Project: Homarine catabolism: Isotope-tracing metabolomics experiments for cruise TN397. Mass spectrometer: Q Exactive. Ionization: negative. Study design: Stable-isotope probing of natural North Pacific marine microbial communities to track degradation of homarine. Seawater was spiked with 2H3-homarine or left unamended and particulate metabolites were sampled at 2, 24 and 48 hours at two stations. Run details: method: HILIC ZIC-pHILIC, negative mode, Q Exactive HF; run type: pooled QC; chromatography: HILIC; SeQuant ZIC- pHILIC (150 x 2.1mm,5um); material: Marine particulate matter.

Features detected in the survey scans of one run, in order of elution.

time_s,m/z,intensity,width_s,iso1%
1169,118.004,7.2e4,19,-
1169,283.264,6.5e4,55,-
1169,232.084,4.6e4,9,-
1169,61.018,4.1e5,9,-
1169,164.065,5.0e4,13,-
1170,164.057,4.7e4,16,-
1171,117.020,1.1e5,12,-
1171,203.057,5.7e4,7,-
1171,153.030,4.9e4,39,-
1171,103.029,4.8e4,18,-
1171,219.088,4.5e4,17,-
1171,136.014,4.5e4,9,-
1173,61.026,6.9e4,27,-
1174,115.075,2.7e5,74,-
1174,208.949,4.2e4,21,-
1175,61.004,1.0e5,32,-
1175,214.080,8.0e4,55,-
1175,83.032,4.5e4,31,-
1175,168.077,4.3e4,15,-
1176,92.013,4.3e4,7,-
1177,61.001,3.2e5,4,-
1177,158.016,4.4e4,8,-
1180,117.928,4.6e4,23,-
1181,61.026,7.2e4,18,-
1181,149.962,4.9e4,40,-
1182,88.039,6.2e4,11,-
1182,93.000,4.8e4,17,-
1182,82.960,6.0e4,71,-
1185,163.051,4.3e4,8,-
1186,137.046,1.0e5,14,-
1186,194.905,5.0e4,23,-
1186,98.955,4.9e4,9,-
1186,255.100,4.5e4,8,-
1187,94.029,2.0e5,31,-
1187,176.057,6.5e4,59,-
1187,132.039,5.9e4,7,-
1188,107.037,7.3e4,9,-
1189,182.047,4.6e4,10,-
1190,61.005,1.1e5,25,-
1190,131.082,5.1e4,24,-
